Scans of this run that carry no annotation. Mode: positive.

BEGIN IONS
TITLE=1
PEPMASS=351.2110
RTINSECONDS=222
131.066 120
203.112 116
237.072 120
259.122 71
263.180 45
267.139 128
273.190 71
275.154 58
284.159 109
293.167 60
297.216 53
303.147 131
303.193 105
311.185 24
315.199 39
327.161 137
329.165 96
332.219 120
333.170 152
333.196 192
335.207 54
349.184 315
351.210 999
END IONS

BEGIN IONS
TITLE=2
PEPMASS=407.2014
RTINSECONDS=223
120.045 897
141.088 715
163.074 579
173.012 579
177.083 590
208.103 488
231.103 431
237.062 727
245.080 420
251.110 760
251.132 613
265.164 851
270.158 250
309.186 329
319.155 602
325.179 500
355.199 511
361.213 477
363.233 488
365.121 965
385.187 477
398.242 568
405.136 613
405.192 999
405.247 795
END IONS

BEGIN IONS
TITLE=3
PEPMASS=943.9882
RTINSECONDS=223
109.064 206
154.072 195
161.076 225
189.083 198
193.090 175
193.117 259
195.117 225
208.121 160
239.095 195
256.175 183
289.191 217
298.125 187
325.193 297
331.125 191
341.087 210
358.205 217
375.123 214
390.168 195
406.206 156
411.237 206
426.099 240
429.974 156
457.923 381
473.005 160
536.368 153
541.292 172
548.172 206
587.295 187
591.176 217
606.081 156
646.216 168
752.687 233
763.330 191
888.975 214
921.490 198
943.996 999
END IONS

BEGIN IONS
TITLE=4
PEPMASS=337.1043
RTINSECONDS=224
103.046 535
111.073 375
173.128 351
176.072 423
212.071 280
222.072 232
230.131 375
245.155 567
253.097 559
299.183 184
313.133 280
315.172 184
319.192 575
319.273 288
329.204 328
331.214 367
335.126 336
335.173 999
335.213 408
END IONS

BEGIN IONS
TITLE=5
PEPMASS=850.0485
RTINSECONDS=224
81.034 86
113.062 55
131.089 65
177.086 83
178.089 52
195.129 49
205.118 44
213.114 45
221.084 40
228.914 44
230.919 46
237.113 49
291.157 44
292.169 59
299.931 100
303.093 42
307.979 45
318.922 56
356.941 51
379.231 49
381.179 51
411.926 72
429.947 39
431.953 98
466.165 46
482.013 39
543.962 54
563.980 63
583.986 52
655.975 58
657.227 54
675.972 63
808.002 999
808.990 98
809.025 98
850.051 290
END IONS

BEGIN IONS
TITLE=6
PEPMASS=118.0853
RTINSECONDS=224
100.044 127
118.086 999
END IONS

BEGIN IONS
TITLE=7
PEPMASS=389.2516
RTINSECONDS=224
147.068 341
149.026 124
150.052 79
177.055 246
183.102 387
189.082 183
189.131 252
201.106 134
203.126 216
219.170 164
221.083 118
233.119 177
234.095 164
249.101 252
250.078 213
271.156 203
275.189 39
281.209 190
285.178 118
289.109 190
292.182 134
295.237 164
304.177 134
327.176 105
334.203 115
338.963 174
345.171 170
347.140 115
355.191 249
365.082 62
370.202 216
387.177 177
389.253 999
END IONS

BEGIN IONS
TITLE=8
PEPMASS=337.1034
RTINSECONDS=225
95.046 25
139.049 70
153.076 39
192.183 48
227.121 40
250.768 54
277.208 65
299.017 53
319.186 64
319.813 30
320.186 59
334.169 55
335.171 94
337.099 999
END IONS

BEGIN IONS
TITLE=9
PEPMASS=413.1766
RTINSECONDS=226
125.099 180
133.087 175
159.112 109
165.088 112
173.108 148
201.091 152
231.211 175
239.088 89
241.102 46
247.098 118
250.081 86
261.111 112
284.160 200
323.155 55
352.145 93
355.164 118
362.989 27
365.186 84
368.218 98
386.344 59
395.344 86
410.683 46
411.170 105
411.223 143
411.280 86
413.171 999
END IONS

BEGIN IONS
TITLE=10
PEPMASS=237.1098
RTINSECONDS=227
174.066 999
177.105 721
180.100 213
213.041 852
219.173 786
END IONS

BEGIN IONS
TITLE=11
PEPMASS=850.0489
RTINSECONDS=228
109.065 82
112.073 71
123.083 65
141.089 62
163.111 65
168.075 75
173.133 59
191.083 78
193.118 64
195.101 56
235.122 60
235.156 57
236.956 110
244.920 60
245.139 68
255.983 57
257.950 64
307.155 66
315.188 57
319.906 63
319.934 126
327.187 78
411.255 68
443.005 59
451.903 59
466.277 59
563.949 69
602.990 69
619.457 87
655.940 72
675.975 134
807.994 999
808.922 57
808.996 104
809.993 126
850.055 238
END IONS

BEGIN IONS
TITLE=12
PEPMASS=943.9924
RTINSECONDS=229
92.056 232
161.054 228
167.104 376
169.094 232
183.099 330
186.079 409
193.116 330
199.108 256
201.129 246
227.147 246
237.091 242
237.146 246
238.056 321
249.143 232
258.150 205
285.153 344
297.061 274
304.089 293
310.113 325
315.207 307
322.071 214
334.070 367
336.169 265
370.135 270
373.282 218
376.146 353
392.237 209
405.250 246
438.235 237
477.273 237
500.070 246
507.185 209
566.935 237
615.129 232
637.216 353
943.985 999
END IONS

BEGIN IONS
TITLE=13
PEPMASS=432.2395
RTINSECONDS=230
95.084 141
109.095 139
139.107 160
165.054 136
209.043 99
231.010 152
235.128 133
240.105 314
259.111 56
267.113 80
268.995 218
287.119 43
287.161 133
293.210 221
303.077 128
304.123 274
307.155 168
308.171 96
311.215 165
343.019 282
344.096 144
347.172 123
389.119 88
395.228 189
397.172 157
399.214 93
413.213 96
414.225 69
414.289 35
415.222 107
416.256 77
430.218 130
432.239 999
END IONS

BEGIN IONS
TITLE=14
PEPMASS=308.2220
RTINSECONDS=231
84.958 367
85.105 815
157.012 574
171.102 655
182.090 643
222.050 563
227.142 482
246.221 471
261.086 505
262.211 494
263.021 436
264.058 632
290.199 367
291.127 999
291.225 965
293.205 436
306.130 942
END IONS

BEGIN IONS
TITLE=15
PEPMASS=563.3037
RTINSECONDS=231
83.048 94
89.057 74
95.053 76
107.086 78
133.086 162
177.116 68
178.119 123
235.118 80
239.087 75
275.071 46
279.115 92
290.098 62
293.090 105
295.094 68
335.187 67
338.106 72
349.186 53
355.106 90
361.060 58
379.209 80
389.219 79
394.218 55
409.203 57
418.205 111
440.131 72
473.350 57
474.271 111
478.001 46
517.360 80
520.365 50
547.155 54
547.314 58
560.277 51
561.257 71
561.367 71
563.297 999
END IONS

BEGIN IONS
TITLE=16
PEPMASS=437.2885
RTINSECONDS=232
101.061 76
103.032 60
126.064 111
133.083 112
185.866 27
199.010 52
216.128 30
233.078 93
233.119 25
233.160 112
239.149 73
245.135 106
247.085 58
249.112 73
251.148 51
277.152 42
281.137 90
303.133 57
311.189 112
335.110 82
347.142 39
360.272 90
361.204 66
368.169 60
379.191 48
385.152 43
387.126 30
401.244 60
417.247 153
419.271 126
435.233 201
435.258 274
435.292 124
437.286 999
END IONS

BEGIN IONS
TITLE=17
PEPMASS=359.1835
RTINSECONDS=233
123.077 208
125.063 140
161.103 152
163.072 252
171.103 132
189.092 332
194.113 112
195.156 64
203.104 276
213.147 288
233.113 192
247.086 92
274.145 212
281.177 188
295.186 428
309.112 292
319.060 232
341.135 340
341.197 248
343.227 168
357.215 212
359.182 999
END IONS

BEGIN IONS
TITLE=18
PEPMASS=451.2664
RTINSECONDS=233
135.079 217
146.044 106
163.079 118
177.058 185
191.112 140
191.142 93
196.104 116
224.094 160
225.110 133
226.108 170
233.146 98
237.143 135
245.133 150
251.116 118
251.154 258
261.137 118
265.014 98
298.108 197
309.168 106
320.024 140
333.168 197
334.194 86
335.180 150
353.207 116
379.206 86
389.200 98
392.207 113
393.222 138
407.196 89
408.118 123
415.168 96
431.236 86
448.264 81
449.154 145
449.249 608
451.260 999
END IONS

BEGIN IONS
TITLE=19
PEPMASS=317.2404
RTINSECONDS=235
99.042 45
142.091 41
149.058 115
181.153 53
189.090 72
198.183 748
199.188 138
200.186 38
213.108 29
263.198 53
271.087 53
277.221 33
299.194 29
317.241 999
END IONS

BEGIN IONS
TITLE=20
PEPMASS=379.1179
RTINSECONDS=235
139.052 96
149.096 98
149.125 62
163.036 117
165.132 109
173.134 123
175.104 80
177.127 139
184.069 103
189.124 74
192.079 88
215.104 88
217.148 123
245.185 98
250.079 105
251.179 84
273.131 23
311.189 88
312.201 123
313.133 86
314.148 55
319.190 109
330.194 78
333.161 64
334.173 31
336.166 37
343.239 131
361.210 119
379.121 999
END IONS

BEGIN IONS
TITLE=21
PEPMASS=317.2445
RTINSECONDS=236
154.083 101
198.189 999
199.188 204
201.823 54
215.013 133
264.206 118
273.150 39
281.143 162
282.154 106
285.879 157
294.271 204
296.060 101
311.192 96
END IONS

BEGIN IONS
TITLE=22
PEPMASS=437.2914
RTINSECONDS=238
110.095 547
111.114 506
169.080 404
201.118 274
203.067 130
224.973 308
233.161 89
234.122 451
247.124 390
266.126 342
281.191 342
311.186 335
319.077 205
336.187 144
373.167 267
375.787 96
376.077 198
387.149 363
419.268 253
435.238 999
435.264 759
END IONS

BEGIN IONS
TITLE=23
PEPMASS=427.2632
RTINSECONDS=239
99.044 175
110.072 220
140.068 153
173.108 223
175.128 187
177.061 114
177.114 202
180.076 126
233.190 156
235.118 132
264.967 132
281.171 162
283.056 150
303.129 99
327.004 99
337.200 211
341.097 256
381.220 141
425.157 162
425.220 271
425.290 114
427.268 999
END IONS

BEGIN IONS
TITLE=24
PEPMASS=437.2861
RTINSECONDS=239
91.054 113
133.081 76
139.046 115
161.056 91
169.079 71
175.075 57
192.076 73
200.939 74
208.040 100
217.115 96
219.100 78
248.897 95
249.147 86
275.018 84
275.053 69
295.183 52
307.185 64
320.002 147
321.149 59
321.180 57
328.174 66
358.196 95
359.190 54
373.100 34
377.224 54
380.197 91
395.289 78
418.266 78
419.269 122
420.277 52
421.287 42
422.294 56
431.109 54
435.228 354
435.268 364
437.289 999
END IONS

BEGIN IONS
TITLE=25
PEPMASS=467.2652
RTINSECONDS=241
95.083 106
111.084 147
123.035 110
123.115 138
130.079 91
133.082 106
173.070 97
180.073 108
205.145 93
208.101 73
209.112 138
210.121 130
216.109 113
231.162 95
245.134 171
251.126 359
256.107 89
265.136 80
275.130 74
282.147 115
285.084 104
293.209 106
309.163 99
331.094 80
341.139 100
342.098 112
352.168 74
431.264 126
447.230 82
447.269 91
449.291 106
451.273 100
464.272 145
465.250 220
465.289 197
467.265 999
END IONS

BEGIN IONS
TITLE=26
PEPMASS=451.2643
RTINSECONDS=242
132.095 113
141.085 87
172.134 92
188.150 129
193.051 69
194.091 127
209.080 72
225.063 81
233.079 149
235.068 120
249.158 88
251.122 150
262.109 74
263.093 110
267.180 108
275.168 110
293.185 118
295.105 97
297.114 88
307.177 134
309.166 111
319.185 78
335.185 267
349.191 92
351.164 103
351.199 69
372.213 97
401.147 120
406.313 71
409.141 74
431.133 104
448.289 150
449.214 171
449.244 237
449.273 134
451.265 999
END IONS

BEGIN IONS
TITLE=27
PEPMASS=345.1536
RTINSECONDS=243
145.047 30
153.087 29
155.070 165
156.080 30
163.079 28
163.118 12
173.082 252
174.080 40
175.083 28
185.134 37
192.139 18
213.147 30
217.106 189
218.111 35
221.116 34
242.201 20
242.843 21
266.174 21
301.151 26
307.227 33
309.193 32
309.229 37
327.152 11
329.193 26
345.153 999
END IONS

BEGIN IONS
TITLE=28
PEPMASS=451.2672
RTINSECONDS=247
85.062 127
87.043 235
95.056 123
124.082 140
137.052 117
201.120 73
225.104 109
227.118 150
235.135 107
249.147 91
250.097 69
251.124 131
261.113 61
262.107 97
285.117 142
295.217 107
298.108 131
309.131 55
309.172 87
310.182 85
330.108 67
336.210 73
337.141 81
339.214 93
350.216 91
367.130 71
367.174 71
411.120 81
415.349 81
418.307 125
422.134 91
435.267 79
436.240 65
443.992 55
449.261 119
451.263 999
END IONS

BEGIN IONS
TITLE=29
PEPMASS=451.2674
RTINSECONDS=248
143.101 71
161.094 103
185.098 103
187.029 91
191.071 125
213.146 98
221.163 93
223.091 86
228.120 71
251.123 59
265.132 83
285.118 59
291.157 68
293.045 51
293.160 101
295.198 112
307.190 34
309.167 107
322.201 98
326.165 46
334.130 61
344.269 100
349.186 101
352.233 56
393.225 73
394.168 52
405.280 93
412.244 37
413.266 69
433.283 103
445.010 34
448.244 96
448.296 91
449.196 85
449.242 274
451.263 999
END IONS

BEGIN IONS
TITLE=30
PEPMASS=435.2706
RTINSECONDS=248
114.087 786
200.138 466
213.104 506
235.131 599
241.136 773
251.163 746
267.115 173
277.089 866
279.127 493
319.157 852
333.251 546
335.083 573
349.134 613
351.211 666
359.209 386
413.111 746
417.268 573
432.245 599
433.198 480
433.255 999
END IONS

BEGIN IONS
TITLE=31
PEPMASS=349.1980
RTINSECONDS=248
99.079 92
153.050 158
161.097 87
165.131 154
173.119 106
177.090 94
189.105 85
190.094 132
195.136 149
208.126 99
213.140 97
235.091 182
269.178 123
274.131 78
283.159 90
291.154 220
314.231 64
332.206 87
333.205 213
347.196 168
347.261 80
349.196 999
END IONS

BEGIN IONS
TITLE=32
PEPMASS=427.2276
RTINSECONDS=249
133.063 120
149.100 125
151.073 144
163.082 196
163.113 196
165.091 141
166.172 137
177.086 148
183.104 151
184.076 158
197.113 120
202.166 165
211.099 108
213.033 118
217.130 221
239.122 113
240.056 122
249.178 118
251.189 219
253.126 125
276.121 111
283.063 111
302.181 125
303.186 94
312.222 122
319.223 94
325.202 207
327.196 120
340.205 163
377.274 167
382.253 118
391.149 115
395.287 122
417.247 134
425.209 167
427.225 999
END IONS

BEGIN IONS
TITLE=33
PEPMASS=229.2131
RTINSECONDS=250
93.070 215
135.114 188
177.164 182
181.945 131
184.118 215
211.201 212
212.096 155
219.048 89
229.214 999
END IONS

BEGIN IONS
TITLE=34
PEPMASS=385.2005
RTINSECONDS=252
101.057 33
109.100 29
125.019 45
131.072 60
137.130 33
171.115 28
175.082 41
181.128 44
183.061 61
204.080 25
207.103 42
223.093 26
229.148 53
231.168 55
235.091 47
238.094 36
253.078 39
257.175 23
273.043 44
291.194 21
321.199 102
322.214 33
324.116 24
326.170 32
327.142 72
338.124 33
341.132 49
353.230 30
365.139 29
367.112 57
368.251 46
370.106 46
383.106 25
383.203 37
383.232 50
385.202 999
END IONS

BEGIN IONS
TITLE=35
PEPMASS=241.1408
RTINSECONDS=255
85.064 43
85.078 94
97.102 108
109.101 81
153.118 77
155.063 67
156.074 55
187.008 92
201.189 88
206.182 117
223.199 75
224.208 88
241.138 999
END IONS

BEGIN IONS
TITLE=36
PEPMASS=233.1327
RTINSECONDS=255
105.068 103
156.072 86
173.131 175
179.106 101
191.027 91
202.258 36
203.092 114
215.168 107
217.097 93
219.110 105
233.130 999
END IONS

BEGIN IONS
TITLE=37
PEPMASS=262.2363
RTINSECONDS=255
118.000 105
122.079 118
189.043 101
214.208 264
262.234 999
END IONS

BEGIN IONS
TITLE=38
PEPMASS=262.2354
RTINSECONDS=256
122.081 213
163.074 148
188.075 156
207.096 47
214.210 89
215.216 208
227.097 134
245.188 104
262.234 999
END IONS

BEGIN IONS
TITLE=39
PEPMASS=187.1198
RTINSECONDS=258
169.088 66
187.119 999
END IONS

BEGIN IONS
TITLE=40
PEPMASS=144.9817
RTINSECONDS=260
121.961 465
122.968 91
144.979 999
END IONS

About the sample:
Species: Homo sapiens
MS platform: maXis
Preparation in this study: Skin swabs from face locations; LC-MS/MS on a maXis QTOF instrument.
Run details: material: facial skin swab; treatment: Colgate facial cleanser; time: day 14, 88 hours after use
Dataset: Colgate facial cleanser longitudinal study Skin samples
